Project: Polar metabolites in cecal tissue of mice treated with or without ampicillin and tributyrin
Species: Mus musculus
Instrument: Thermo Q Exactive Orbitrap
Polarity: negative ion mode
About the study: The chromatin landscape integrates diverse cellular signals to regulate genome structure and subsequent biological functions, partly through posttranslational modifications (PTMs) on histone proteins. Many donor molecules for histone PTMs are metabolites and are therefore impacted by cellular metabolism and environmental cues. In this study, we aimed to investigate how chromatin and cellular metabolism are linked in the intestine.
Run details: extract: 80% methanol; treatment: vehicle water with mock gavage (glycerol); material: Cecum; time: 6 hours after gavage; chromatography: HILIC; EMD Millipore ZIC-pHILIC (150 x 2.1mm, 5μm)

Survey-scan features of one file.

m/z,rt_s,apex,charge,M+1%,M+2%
74.987,188,2.9e4,-,-,-
778.578,188,1.1e5,-,-,-
447.134,188,7.2e4,-,-,-
56.996,190,5.2e4,-,-,-
91.040,190,3.1e4,-,-,-
75.030,192,3.2e4,-,-,-
393.065,194,5.5e4,-,-,-
100.004,194,5.0e4,-,-,-
76.970,194,4.0e4,-,-,-
122.025,194,3.9e4,-,-,-
100.986,194,3.6e4,-,-,-
721.504,194,4.9e4,-,-,-
126.031,196,9.0e4,-,-,-
183.005,196,5.4e4,-,-,-
61.024,196,3.2e4,-,-,-
60.977,197,1.4e5,-,-,-
146.036,197,3.8e4,-,-,-
135.051,197,2.8e4,-,-,-
127.015,197,2.7e4,-,-,-
77.013,199,1.3e5,-,-,-
160.040,199,6.3e4,-,-,-
103.999,199,4.4e4,-,-,-
124.040,199,4.3e4,-,-,-
94.981,201,2.0e5,-,-,-
61.008,201,1.4e5,-,-,-
122.036,201,1.2e5,-,-,-
93.009,201,6.2e4,-,-,-
177.078,201,4.5e4,-,-,-
60.962,201,3.6e4,-,-,-
147.030,201,3.4e4,-,-,-
174.078,201,3.1e4,-,-,-
74.988,201,3.1e4,-,-,-
108.040,201,3.1e4,-,-,-
216.089,201,2.8e4,-,-,-
739.512,201,6.6e4,-,-,-
150.067,203,1.1e5,-,-,-
114.936,203,8.6e4,-,-,-
140.046,203,3.9e4,-,-,-
137.083,203,3.9e4,-,-,-
792.545,203,8.1e4,-,-,-
